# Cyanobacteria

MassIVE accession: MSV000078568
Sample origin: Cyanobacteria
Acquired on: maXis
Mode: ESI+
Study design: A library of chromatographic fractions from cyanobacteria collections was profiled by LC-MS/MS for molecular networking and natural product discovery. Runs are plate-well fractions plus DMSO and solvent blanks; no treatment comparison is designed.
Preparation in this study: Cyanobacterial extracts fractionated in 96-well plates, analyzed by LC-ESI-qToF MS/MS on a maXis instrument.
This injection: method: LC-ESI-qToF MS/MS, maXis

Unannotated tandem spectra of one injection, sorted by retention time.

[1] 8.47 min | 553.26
(167.00, 4.7) (168.94, 5.6) (205.11, 6.1) (232.13, 5.4) (232.59, 5.6) (263.13, 4.5) (300.86, 6.1) (300.92, 5.1) (316.14, 4.5) (317.10, 4.6) (375.12, 6.5) (389.20, 5.5) (418.88, 6.0) (440.83, 5.6) (441.30, 8.3) (480.65, 5.0) (486.87, 5.3) (539.85, 5.8) (551.37, 7.0) (553.26, 100.0) (553.35, 11.0) (553.63, 4.8)

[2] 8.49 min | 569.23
(226.95, 14.1) (259.13, 8.5) (294.93, 9.7) (296.01, 7.8) (297.05, 7.3) (301.18, 9.7) (344.03, 8.5) (350.90, 7.3) (362.93, 22.8) (416.84, 7.3) (430.91, 23.1) (431.93, 7.8) (439.26, 7.3) (461.24, 7.8) (471.19, 7.8) (494.58, 7.5) (498.72, 8.5) (499.87, 7.1) (510.37, 7.1) (555.26, 8.0) (556.19, 9.9) (569.22, 100.0)

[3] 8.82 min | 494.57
(158.97, 6.8) (166.05, 6.2) (220.93, 5.7) (224.93, 7.0) (226.95, 19.8) (236.89, 5.6) (288.92, 26.9) (289.94, 5.8) (290.93, 7.5) (323.89, 6.2) (352.89, 6.5) (356.91, 8.5) (410.23, 5.8) (424.89, 8.8) (430.20, 5.6) (436.93, 5.7) (439.13, 5.7) (454.01, 5.7) (456.97, 6.8) (460.78, 5.9) (494.27, 5.8) (494.57, 100.0)

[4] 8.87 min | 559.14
(105.07, 6.3) (154.02, 7.1) (175.11, 5.9) (288.92, 17.1) (289.14, 6.1) (289.94, 5.6) (301.21, 11.9) (305.18, 5.5) (356.90, 7.6) (424.89, 6.9) (438.03, 6.1) (488.75, 5.7) (489.11, 5.6) (489.15, 6.9) (492.00, 5.3) (494.85, 5.3) (507.22, 5.3) (555.89, 7.3) (557.40, 13.4) (557.58, 5.3) (559.13, 100.0) (559.38, 14.0)

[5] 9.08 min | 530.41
(135.05, 21.3) (318.79, 26.8) (319.23, 21.3) (349.00, 21.3) (350.90, 21.9) (352.90, 23.0) (362.93, 19.7) (401.27, 25.7) (412.88, 21.9) (430.62, 20.2) (475.27, 18.6) (496.32, 20.2) (527.39, 18.6) (528.42, 26.8) (530.42, 100.0)

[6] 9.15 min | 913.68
(185.04, 8.5) (288.93, 8.0) (353.22, 7.3) (361.25, 7.5) (371.84, 8.8) (379.17, 6.4) (382.30, 7.1) (401.08, 6.6) (438.88, 8.3) (494.56, 6.8) (495.36, 100.0) (496.36, 24.3) (497.37, 9.4) (510.58, 6.6) (556.84, 7.6) (599.75, 7.8) (606.29, 6.8) (793.29, 8.8) (822.75, 10.6) (849.74, 6.6) (911.41, 6.4) (911.60, 7.3)

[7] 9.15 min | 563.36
(167.14, 6.0) (174.02, 6.8) (188.54, 7.2) (220.93, 6.1) (226.95, 8.9) (235.05, 6.4) (257.25, 7.7) (283.04, 6.1) (286.67, 7.5) (294.93, 6.9) (298.92, 6.4) (362.93, 15.3) (376.11, 7.1) (417.29, 8.3) (475.29, 7.1) (494.36, 6.8) (495.37, 100.0) (496.37, 29.9) (496.41, 14.0) (497.37, 19.6) (560.39, 12.4) (561.40, 14.3)

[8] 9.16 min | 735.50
(136.68, 7.9) (225.06, 10.6) (226.95, 10.2) (263.13, 100.0) (263.16, 15.4) (264.13, 8.7) (265.11, 8.3) (312.97, 8.7) (347.29, 9.3) (362.92, 8.1) (369.24, 9.6) (447.90, 7.9) (482.29, 8.7) (495.37, 23.0) (496.37, 12.4) (522.58, 9.4) (523.60, 8.7) (531.38, 8.3) (573.27, 8.9) (649.28, 8.3) (652.28, 8.1) (735.46, 8.9)

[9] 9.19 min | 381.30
(109.10, 3.6) (145.95, 3.3) (193.09, 3.2) (216.20, 4.7) (226.95, 3.2) (257.74, 3.1) (290.74, 4.7) (291.06, 3.4) (295.19, 3.4) (313.21, 3.9) (319.23, 3.3) (319.27, 3.7) (331.64, 3.7) (333.87, 4.3) (345.95, 3.2) (352.80, 5.0) (376.61, 4.2) (379.13, 4.2) (379.42, 3.2) (381.04, 4.0) (381.23, 7.1) (381.30, 100.0)

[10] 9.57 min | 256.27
(58.82, 6.3) (97.47, 5.9) (111.11, 7.0) (122.13, 7.6) (153.13, 5.4) (171.00, 7.5) (182.21, 6.3) (190.17, 6.9) (195.11, 6.0) (202.87, 6.4) (204.58, 5.2) (209.15, 6.3) (210.91, 5.7) (219.18, 7.9) (225.61, 6.0) (232.65, 8.7) (238.19, 6.4) (238.27, 7.5) (241.06, 5.7) (243.05, 5.7) (256.15, 6.2) (256.26, 100.0)

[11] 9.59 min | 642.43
(158.96, 13.5) (226.95, 22.7) (255.23, 9.3) (258.00, 7.1) (276.18, 11.0) (277.14, 8.8) (283.15, 8.8) (288.92, 8.4) (331.24, 7.1) (370.87, 7.5) (388.14, 7.1) (418.74, 10.1) (507.12, 7.1) (574.80, 7.6) (577.47, 7.5) (623.46, 8.0) (635.95, 7.5) (639.44, 9.4) (639.96, 13.5) (640.08, 7.8) (640.41, 11.2) (642.42, 100.0)

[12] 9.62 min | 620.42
(133.08, 6.5) (185.04, 6.1) (226.95, 14.1) (260.07, 7.6) (288.92, 5.9) (298.16, 6.8) (314.89, 7.3) (329.11, 6.9) (362.92, 7.2) (379.18, 7.6) (424.31, 11.5) (476.45, 6.2) (486.86, 6.8) (511.31, 6.8) (540.88, 6.2) (555.12, 7.2) (600.58, 8.6) (609.40, 6.4) (617.44, 9.3) (618.46, 6.1) (618.69, 6.9) (620.41, 100.0)

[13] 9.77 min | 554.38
(177.11, 8.4) (227.11, 5.1) (254.64, 5.5) (297.30, 6.5) (349.10, 5.9) (374.91, 4.9) (397.83, 5.1) (407.73, 4.8) (407.80, 5.5) (417.25, 5.3) (421.91, 5.5) (441.30, 4.9) (479.37, 5.5) (488.80, 5.4) (506.14, 4.9) (518.31, 5.1) (551.33, 6.3) (551.83, 5.2) (551.89, 15.8) (552.39, 7.0) (552.66, 5.8) (554.37, 100.0)

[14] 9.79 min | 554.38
(133.09, 3.8) (200.10, 3.6) (226.95, 6.0) (239.02, 3.4) (292.97, 3.4) (320.86, 4.0) (350.87, 3.5) (352.89, 3.7) (363.20, 3.7) (380.88, 3.5) (417.23, 3.7) (421.90, 4.3) (424.90, 3.5) (509.97, 4.7) (538.17, 4.3) (551.05, 4.1) (551.58, 4.3) (551.89, 4.7) (552.34, 3.5) (552.39, 4.2) (554.00, 4.5) (554.37, 100.0)

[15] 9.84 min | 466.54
(124.09, 5.7) (133.09, 4.1) (188.06, 3.5) (188.92, 3.7) (200.07, 3.6) (212.24, 3.5) (265.95, 4.2) (306.90, 4.7) (314.85, 4.1) (356.81, 4.8) (362.38, 3.4) (371.16, 3.5) (392.00, 3.7) (394.05, 4.2) (435.26, 3.6) (447.42, 4.6) (455.63, 4.0) (464.74, 4.0) (466.31, 4.8) (466.44, 3.5) (466.48, 4.1) (466.53, 100.0)

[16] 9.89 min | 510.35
(158.97, 3.9) (166.09, 4.1) (177.12, 3.4) (226.95, 4.1) (242.93, 4.5) (288.04, 3.3) (294.95, 3.8) (306.90, 6.8) (329.24, 4.3) (373.72, 6.5) (374.02, 4.7) (378.84, 4.6) (381.78, 3.9) (453.78, 5.3) (499.36, 4.6) (499.86, 6.5) (500.86, 3.9) (508.57, 31.2) (510.01, 4.0) (510.26, 5.6) (510.34, 100.0) (510.58, 8.0)

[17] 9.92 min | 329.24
(60.22, 7.9) (128.95, 6.5) (142.06, 7.2) (161.97, 6.5) (174.05, 11.6) (192.03, 6.7) (220.94, 6.2) (224.43, 6.3) (233.21, 8.6) (261.11, 7.8) (267.15, 7.8) (268.26, 6.2) (278.11, 6.9) (285.27, 7.2) (286.28, 14.3) (303.88, 7.4) (308.93, 6.5) (327.17, 10.4) (327.22, 8.8) (329.17, 6.5) (329.20, 7.2) (329.24, 100.0)

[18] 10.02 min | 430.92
(65.81, 4.2) (90.98, 4.8) (133.55, 5.7) (158.96, 13.6) (184.89, 5.2) (226.95, 100.0) (227.95, 6.9) (228.96, 4.3) (252.89, 6.6) (298.14, 4.6) (311.29, 4.7) (319.00, 5.2) (320.86, 5.4) (353.05, 5.2) (357.80, 4.9) (406.99, 4.2) (429.27, 4.6) (429.33, 4.2)

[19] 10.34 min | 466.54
(158.96, 2.9) (214.25, 2.9) (223.21, 3.1) (226.96, 4.0) (228.96, 2.9) (253.18, 3.1) (330.82, 3.6) (333.15, 2.9) (351.19, 2.9) (365.13, 2.9) (369.97, 3.1) (402.26, 3.1) (406.66, 2.8) (416.74, 3.1) (449.05, 4.2) (455.83, 3.8) (462.17, 2.8) (464.29, 4.4) (466.32, 3.4) (466.35, 4.0) (466.54, 100.0) (466.82, 3.8)

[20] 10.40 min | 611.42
(158.97, 6.6) (224.95, 6.8) (226.96, 6.2) (261.77, 7.5) (274.22, 6.9) (345.12, 6.9) (364.51, 7.4) (387.27, 6.5) (411.15, 6.6) (457.26, 6.3) (458.26, 9.7) (459.26, 7.8) (506.86, 8.2) (511.34, 7.4) (569.38, 100.0) (570.38, 31.7) (571.37, 16.8) (571.40, 9.4) (576.39, 6.8) (606.92, 7.2) (608.51, 6.9) (611.42, 15.5)

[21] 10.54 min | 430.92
(158.97, 14.3) (226.95, 100.0) (227.96, 5.5) (294.94, 5.4) (320.86, 11.3) (362.92, 5.1) (428.29, 6.8) (429.37, 6.0)

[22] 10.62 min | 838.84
(158.96, 39.4) (226.95, 82.9) (294.94, 28.2) (306.95, 9.8) (362.93, 28.2) (430.91, 51.8) (431.92, 16.9) (454.17, 10.0) (495.57, 12.1) (498.83, 13.0) (498.89, 30.1) (499.37, 10.2) (566.89, 100.0) (567.88, 13.2) (578.48, 9.8) (634.88, 18.8) (635.87, 12.9) (702.86, 73.3) (703.87, 17.5) (719.37, 11.1) (770.85, 14.8) (838.85, 14.4)

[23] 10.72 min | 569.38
(90.98, 4.3) (158.96, 13.7) (173.15, 4.3) (183.10, 4.2) (226.95, 100.0) (227.95, 4.3) (271.87, 5.5) (294.94, 17.5) (295.95, 4.1) (361.03, 4.3) (362.93, 31.1) (363.94, 7.4) (430.91, 25.4) (431.92, 7.9) (457.26, 4.1) (466.33, 4.3) (502.86, 5.0) (530.52, 5.9) (533.85, 5.0) (567.44, 4.3) (569.29, 5.1) (569.38, 95.6)

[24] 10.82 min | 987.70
(226.95, 13.8) (242.93, 7.3) (318.35, 6.6) (434.87, 6.9) (438.50, 6.4) (439.29, 6.7) (441.30, 100.0) (442.30, 61.6) (443.29, 7.3) (445.00, 6.4) (466.53, 6.7) (569.38, 60.6) (570.38, 24.9) (571.39, 7.0) (582.71, 8.5) (702.87, 6.6) (717.75, 7.0) (800.89, 9.3) (936.31, 6.4) (943.72, 7.2) (984.63, 6.6) (987.68, 6.6)

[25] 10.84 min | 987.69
(54.42, 7.1) (148.08, 6.7) (158.96, 10.0) (160.97, 7.6) (226.95, 13.3) (345.13, 13.7) (420.85, 7.7) (430.91, 15.3) (437.19, 7.9) (438.51, 11.3) (441.30, 100.0) (442.30, 34.9) (446.91, 7.6) (457.25, 8.1) (569.38, 55.0) (570.39, 28.0) (571.38, 10.1) (898.79, 6.7) (983.63, 7.4) (984.32, 7.4) (985.60, 10.0) (987.69, 8.4)

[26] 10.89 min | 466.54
(59.22, 7.7) (85.43, 9.4) (115.37, 7.0) (127.14, 7.4) (129.98, 7.4) (158.97, 6.3) (171.07, 8.5) (175.11, 9.9) (226.95, 5.9) (242.28, 9.5) (243.93, 7.6) (277.18, 7.7) (293.17, 6.8) (306.90, 9.4) (352.81, 7.2) (381.63, 6.3) (443.33, 6.5) (464.23, 10.6) (466.33, 6.8) (466.38, 6.3) (466.53, 100.0) (466.79, 8.1)

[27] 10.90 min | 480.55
(184.89, 4.8) (226.95, 6.6) (315.15, 5.1) (344.82, 4.1) (441.04, 4.0) (441.30, 100.0) (442.30, 17.2) (443.30, 6.1) (480.55, 36.3)

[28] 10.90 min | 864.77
(158.96, 9.3) (159.89, 6.5) (226.95, 16.5) (320.87, 8.7) (329.23, 5.9) (386.84, 6.5) (388.84, 8.7) (416.49, 7.3) (430.89, 7.1) (430.92, 6.0) (431.94, 5.9) (439.68, 6.8) (441.30, 89.6) (442.30, 100.0) (443.30, 37.7) (444.31, 6.8) (456.84, 7.8) (498.90, 6.5) (566.88, 8.4) (566.92, 9.6) (570.41, 5.9) (702.87, 6.7)

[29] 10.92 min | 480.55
(64.37, 5.4) (158.96, 5.4) (161.01, 6.9) (167.53, 4.9) (194.12, 5.1) (195.20, 5.0) (219.91, 5.0) (243.93, 5.0) (315.15, 4.9) (341.18, 5.4) (341.86, 5.0) (370.92, 5.9) (372.15, 5.2) (414.54, 5.8) (441.15, 5.0) (441.30, 100.0) (441.46, 5.5) (442.30, 46.3) (443.27, 5.1) (443.31, 9.1) (445.16, 4.9) (480.55, 34.3)

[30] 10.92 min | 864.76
(158.96, 10.7) (224.63, 10.1) (226.95, 29.4) (252.88, 9.9) (256.97, 9.0) (315.07, 9.0) (315.16, 9.9) (316.17, 9.6) (320.87, 15.6) (331.08, 10.3) (336.32, 10.7) (362.91, 12.3) (441.30, 87.5) (442.30, 100.0) (443.31, 60.0) (446.98, 13.5) (468.87, 9.9) (579.33, 11.3) (734.78, 11.5) (746.73, 11.9) (763.75, 15.6) (861.60, 10.3)

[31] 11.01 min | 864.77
(56.86, 10.5) (158.96, 13.6) (226.95, 30.5) (259.00, 9.0) (316.16, 17.9) (319.15, 8.2) (320.87, 8.8) (321.87, 8.0) (342.32, 8.8) (352.84, 8.4) (358.96, 9.2) (435.47, 10.1) (441.30, 77.7) (442.18, 8.4) (442.30, 100.0) (443.31, 47.5) (482.33, 8.6) (504.77, 8.4) (550.86, 11.4) (578.80, 8.2) (724.93, 12.5) (734.25, 10.5)

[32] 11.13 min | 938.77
(158.96, 10.5) (161.96, 6.9) (226.95, 22.2) (305.09, 6.6) (362.92, 11.4) (420.89, 7.5) (441.31, 8.5) (498.90, 8.2) (498.93, 8.5) (500.91, 7.5) (522.59, 100.0) (523.60, 32.5) (524.59, 22.2) (525.59, 7.4) (600.83, 10.9) (634.87, 13.8) (695.72, 6.9) (702.85, 10.2) (703.85, 8.2) (782.32, 6.8) (805.51, 6.6) (849.55, 7.1)

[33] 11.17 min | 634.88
(81.51, 4.5) (158.97, 13.5) (161.02, 4.3) (226.95, 100.0) (227.95, 6.0) (294.94, 12.3) (295.30, 4.2) (345.35, 5.3) (362.93, 57.9) (363.93, 9.9) (411.22, 4.7) (430.91, 59.9) (431.91, 11.4) (441.29, 5.0) (498.90, 24.8) (500.94, 6.9) (566.88, 8.9) (569.37, 22.8) (570.38, 6.9) (613.37, 4.6) (632.52, 4.6) (634.86, 8.5)

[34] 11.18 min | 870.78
(158.96, 26.6) (212.06, 8.1) (226.95, 100.0) (261.22, 9.7) (294.93, 8.3) (362.92, 25.7) (430.92, 23.0) (449.35, 8.1) (457.27, 8.3) (488.88, 14.0) (498.90, 11.3) (528.99, 10.2) (566.89, 17.6) (602.43, 7.9) (613.39, 8.6) (634.88, 11.3) (663.49, 9.5) (671.14, 8.3) (702.86, 15.1) (859.20, 9.2) (868.62, 8.1) (868.82, 8.3)

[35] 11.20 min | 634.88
(76.43, 10.9) (158.96, 33.5) (159.96, 18.6) (226.95, 100.0) (263.13, 8.9) (272.54, 9.5) (285.30, 8.5) (298.90, 9.5) (348.33, 11.3) (362.93, 98.0) (363.92, 10.3) (364.98, 9.9) (386.87, 9.5) (412.84, 9.7) (430.92, 40.6) (498.90, 15.6) (514.36, 8.7) (569.38, 28.1) (570.38, 20.4) (570.51, 9.9) (596.46, 8.7) (633.16, 9.7)

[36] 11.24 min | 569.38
(89.02, 3.8) (90.98, 8.2) (158.96, 16.2) (226.95, 91.0) (227.95, 7.9) (228.96, 5.4) (244.22, 4.2) (286.52, 3.9) (294.94, 24.6) (320.86, 4.2) (362.93, 51.7) (363.93, 12.7) (370.90, 3.9) (430.91, 26.3) (431.93, 5.7) (464.51, 4.1) (498.90, 5.7) (513.25, 6.7) (533.85, 3.8) (566.63, 7.8) (566.87, 3.8) (569.38, 100.0)

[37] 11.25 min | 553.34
(226.95, 7.5) (371.18, 4.4) (372.32, 4.3) (372.90, 4.2) (380.67, 4.1) (385.16, 4.2) (441.22, 12.9) (441.30, 15.1) (497.28, 100.0) (498.28, 24.0) (499.28, 6.4) (500.29, 4.1) (518.34, 4.3) (550.63, 9.3) (551.64, 6.1) (553.39, 6.8)

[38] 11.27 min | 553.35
(156.18, 6.1) (158.96, 5.9) (230.92, 6.9) (284.29, 5.9) (298.35, 6.5) (352.81, 6.5) (408.45, 6.4) (418.06, 6.8) (441.22, 9.9) (441.29, 9.1) (442.26, 8.0) (442.32, 6.4) (495.10, 6.4) (497.28, 100.0) (497.34, 5.9) (498.28, 33.5) (550.58, 8.5) (550.63, 8.2) (551.33, 6.4) (551.43, 6.1) (551.48, 6.2) (551.61, 8.6)

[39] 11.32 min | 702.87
(149.60, 7.6) (158.97, 51.5) (216.92, 8.1) (222.36, 8.8) (226.91, 9.9) (226.95, 85.0) (242.20, 8.5) (242.92, 7.4) (312.87, 7.6) (336.84, 7.6) (362.20, 7.9) (362.93, 42.5) (363.93, 7.6) (430.91, 100.0) (431.91, 17.6) (498.90, 41.8) (499.90, 8.3) (554.42, 8.8) (566.89, 12.0) (579.74, 9.7) (634.89, 10.6) (703.05, 10.4)

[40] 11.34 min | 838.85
(112.52, 7.3) (158.97, 33.6) (164.99, 7.0) (226.95, 73.0) (227.95, 9.5) (294.94, 9.0) (362.93, 30.1) (363.92, 9.5) (430.92, 55.2) (431.92, 9.6) (432.91, 14.0) (442.30, 7.4) (498.90, 22.8) (566.89, 100.0) (634.88, 48.5) (636.87, 7.6) (702.87, 58.6) (703.86, 8.8) (770.84, 16.9) (771.94, 8.3) (838.55, 8.3) (838.84, 10.4)

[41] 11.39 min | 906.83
(158.96, 8.8) (226.95, 100.0) (362.93, 21.3) (430.92, 30.8) (431.92, 8.8) (447.34, 7.0) (494.56, 10.7) (498.90, 17.5) (566.89, 22.7) (634.88, 59.4) (636.88, 7.5) (702.87, 34.4) (703.85, 15.1) (726.94, 7.0) (770.85, 34.4) (771.85, 14.1) (832.58, 7.9) (838.85, 12.1) (859.79, 8.6) (903.57, 9.1) (904.59, 10.9) (906.82, 9.4)

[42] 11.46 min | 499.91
(121.63, 5.5) (126.57, 7.4) (143.06, 5.2) (156.94, 5.1) (158.97, 19.2) (162.94, 5.8) (164.72, 8.2) (184.89, 5.2) (185.89, 7.6) (216.92, 5.0) (226.95, 100.0) (227.95, 8.0) (230.92, 4.9) (252.87, 6.1) (362.93, 20.7) (400.81, 4.9) (430.91, 4.8) (431.90, 4.9) (434.89, 5.3) (496.57, 14.5) (497.81, 5.1) (498.30, 8.3)

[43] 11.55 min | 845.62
(126.32, 10.6) (174.94, 11.7) (226.95, 25.7) (279.09, 12.6) (294.93, 17.9) (301.98, 10.8) (333.20, 11.3) (341.04, 12.8) (362.93, 12.4) (561.33, 13.0) (641.78, 12.2) (701.43, 10.8) (702.89, 11.1) (730.52, 12.8) (733.48, 18.1) (734.51, 17.9) (735.53, 11.7) (842.66, 22.6) (843.66, 13.7) (844.09, 10.6) (845.61, 100.0) (845.71, 23.2)

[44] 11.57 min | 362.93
(58.77, 8.4) (76.80, 12.0) (83.76, 9.2) (84.28, 10.8) (90.97, 8.0) (116.01, 11.2) (139.05, 7.1) (158.96, 93.9) (183.27, 7.5) (184.89, 6.9) (226.95, 100.0) (227.96, 8.0) (252.87, 9.4) (360.23, 20.2) (360.36, 7.6) (361.15, 7.1) (361.24, 30.4) (363.24, 12.4)

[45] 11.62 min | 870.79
(158.96, 15.5) (226.95, 100.0) (242.92, 10.8) (253.07, 9.0) (294.94, 9.8) (362.93, 35.9) (365.16, 8.8) (430.91, 27.1) (439.50, 9.4) (452.50, 9.0) (482.53, 9.8) (498.90, 30.5) (499.89, 9.0) (500.90, 8.8) (566.89, 34.3) (575.87, 9.4) (593.58, 11.0) (634.87, 14.3) (702.86, 13.3) (731.89, 11.4) (829.68, 9.6) (867.56, 8.6)

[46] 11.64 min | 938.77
(158.97, 9.2) (226.95, 100.0) (227.96, 7.2) (290.86, 6.1) (294.94, 7.8) (362.93, 16.8) (430.91, 20.9) (474.94, 7.1) (498.90, 14.0) (522.60, 29.4) (523.61, 14.9) (566.89, 7.9) (634.88, 18.6) (702.87, 14.7) (770.85, 26.0) (838.82, 7.0) (870.74, 9.4) (906.83, 7.1) (934.66, 8.8) (935.55, 9.1) (935.74, 7.1) (938.73, 7.0)

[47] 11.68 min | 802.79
(89.34, 7.2) (158.96, 26.4) (158.99, 10.5) (200.96, 13.1) (226.95, 100.0) (226.98, 11.7) (227.96, 7.2) (294.94, 9.9) (330.25, 9.1) (362.93, 37.8) (363.92, 8.7) (430.91, 34.2) (441.30, 15.1) (481.17, 7.4) (498.90, 20.7) (498.96, 10.5) (499.88, 11.1) (504.40, 8.5) (708.26, 7.8) (735.56, 9.7) (740.74, 7.8) (799.47, 8.5)

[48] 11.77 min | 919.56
(159.04, 24.6) (227.06, 100.0) (363.10, 56.6) (431.12, 85.3) (477.49, 59.1) (491.48, 36.1) (492.49, 23.3) (518.49, 34.5) (519.53, 28.1) (535.52, 40.6) (536.50, 27.5) (559.50, 24.0) (563.54, 54.0) (564.54, 53.7) (578.57, 78.9) (579.58, 31.9) (591.54, 36.7) (605.56, 28.4) (609.57, 33.2) (622.57, 33.2) (651.60, 25.6) (901.98, 25.6)

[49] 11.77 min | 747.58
(227.06, 16.9) (229.24, 9.6) (325.33, 9.4) (406.95, 9.6) (411.32, 9.6) (411.40, 9.8) (448.12, 9.1) (473.11, 11.4) (478.56, 9.6) (522.57, 13.4) (523.58, 18.7) (607.67, 9.4) (609.17, 21.9) (634.75, 10.4) (635.75, 16.7) (678.63, 9.6) (709.73, 16.9) (710.72, 12.0) (745.21, 19.1) (745.92, 31.3) (747.21, 29.5) (747.93, 100.0)

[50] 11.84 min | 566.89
(159.04, 22.4) (227.06, 100.0) (228.07, 8.0) (284.44, 4.3) (295.08, 26.4) (296.08, 5.0) (363.10, 68.8) (364.10, 5.9) (431.12, 42.4) (432.12, 9.9) (436.69, 7.9) (457.46, 5.2) (499.15, 11.8) (564.77, 7.4) (564.88, 9.4) (566.89, 13.3) (567.16, 7.0)

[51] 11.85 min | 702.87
(49.42, 7.7) (159.04, 61.4) (165.22, 8.1) (226.99, 8.1) (227.06, 79.7) (228.07, 10.3) (229.06, 7.4) (234.29, 9.5) (262.30, 12.6) (281.27, 7.4) (296.63, 10.3) (363.10, 54.7) (431.12, 100.0) (432.13, 9.1) (432.15, 16.3) (457.07, 9.8) (477.64, 7.7) (499.14, 28.7) (500.10, 7.7) (567.16, 26.9) (699.32, 9.1) (699.84, 9.1)

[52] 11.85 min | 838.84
(45.74, 8.5) (99.81, 8.1) (159.04, 26.7) (227.06, 100.0) (228.07, 9.8) (246.27, 8.2) (363.10, 31.8) (364.13, 8.7) (388.48, 7.6) (407.49, 8.9) (431.12, 35.3) (447.49, 7.8) (499.14, 7.9) (539.62, 7.9) (567.16, 56.8) (585.73, 10.6) (603.63, 9.2) (635.18, 13.1) (703.21, 37.4) (730.89, 13.0) (771.22, 13.6) (772.23, 8.9)

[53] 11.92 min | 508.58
(134.37, 8.8) (158.96, 11.4) (214.22, 9.4) (226.95, 10.5) (266.68, 10.9) (271.31, 8.3) (294.96, 8.8) (296.34, 9.0) (354.34, 9.2) (376.96, 9.0) (413.26, 8.5) (440.96, 10.1) (441.30, 41.8) (442.29, 9.8) (442.35, 8.3) (487.82, 9.8) (505.32, 8.8) (505.53, 8.3) (506.17, 8.5) (506.41, 19.3) (508.58, 100.0) (508.86, 8.1)

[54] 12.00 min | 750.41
(226.95, 16.2) (226.99, 6.0) (351.70, 6.9) (352.80, 5.4) (379.15, 5.8) (430.92, 9.0) (467.30, 5.3) (515.88, 5.3) (653.32, 10.2) (693.34, 11.5) (694.35, 6.1) (709.38, 100.0) (710.38, 68.3) (711.38, 64.1) (712.38, 37.4) (713.39, 7.0) (746.56, 6.5) (746.85, 17.7) (747.57, 14.2) (747.84, 6.0) (748.86, 6.7) (750.50, 8.3)

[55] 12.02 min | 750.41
(226.95, 9.4) (430.92, 4.3) (693.35, 5.1) (709.38, 100.0) (710.39, 49.6) (711.38, 54.3) (712.38, 25.4) (713.39, 8.8) (746.84, 8.5) (747.56, 11.9) (747.85, 7.6) (748.87, 6.0) (750.41, 5.0)

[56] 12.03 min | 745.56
(158.97, 5.6) (226.95, 14.9) (267.09, 5.8) (291.73, 5.8) (298.92, 5.4) (361.80, 5.7) (430.91, 6.8) (441.30, 5.1) (456.85, 5.0) (456.88, 6.2) (457.03, 5.8) (633.42, 14.6) (634.43, 8.3) (637.45, 5.4) (693.34, 10.8) (709.38, 100.0) (710.37, 8.6) (710.79, 5.3) (742.82, 6.2) (743.44, 5.3) (743.69, 7.3) (745.57, 20.8)

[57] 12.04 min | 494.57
(158.97, 2.9) (226.95, 14.4) (242.28, 0.8) (271.32, 1.1) (292.97, 0.6) (294.94, 1.3) (325.79, 0.8) (362.93, 3.2) (411.96, 0.6) (420.89, 0.7) (426.81, 0.7) (430.92, 1.0) (465.78, 0.8) (471.79, 0.7) (492.55, 0.8) (492.68, 0.8) (494.44, 1.2) (494.57, 100.0) (494.66, 0.6) (494.84, 0.8)

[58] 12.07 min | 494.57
(157.00, 2.1) (158.97, 7.8) (177.31, 2.0) (217.93, 1.7) (226.95, 14.5) (242.29, 2.1) (242.92, 1.7) (270.32, 4.9) (271.32, 3.8) (311.10, 1.5) (349.21, 1.5) (362.93, 5.1) (400.30, 1.7) (416.23, 1.8) (425.13, 1.5) (445.36, 1.8) (469.81, 1.7) (490.87, 1.7) (491.29, 1.5) (491.33, 1.9) (494.49, 3.2) (494.57, 100.0)

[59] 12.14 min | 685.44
(685.44, 100.0)

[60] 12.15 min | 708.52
(147.12, 8.0) (226.95, 14.6) (277.51, 8.6) (282.33, 7.6) (345.83, 7.7) (439.20, 27.3) (440.20, 19.2) (484.81, 7.9) (495.27, 100.0) (496.27, 59.7) (551.33, 52.0) (552.33, 16.2) (569.38, 8.9) (607.39, 26.3) (608.40, 14.6) (611.43, 7.7) (663.45, 43.1) (664.46, 31.5) (704.44, 9.1) (705.42, 13.4) (705.45, 9.4) (708.51, 94.0)
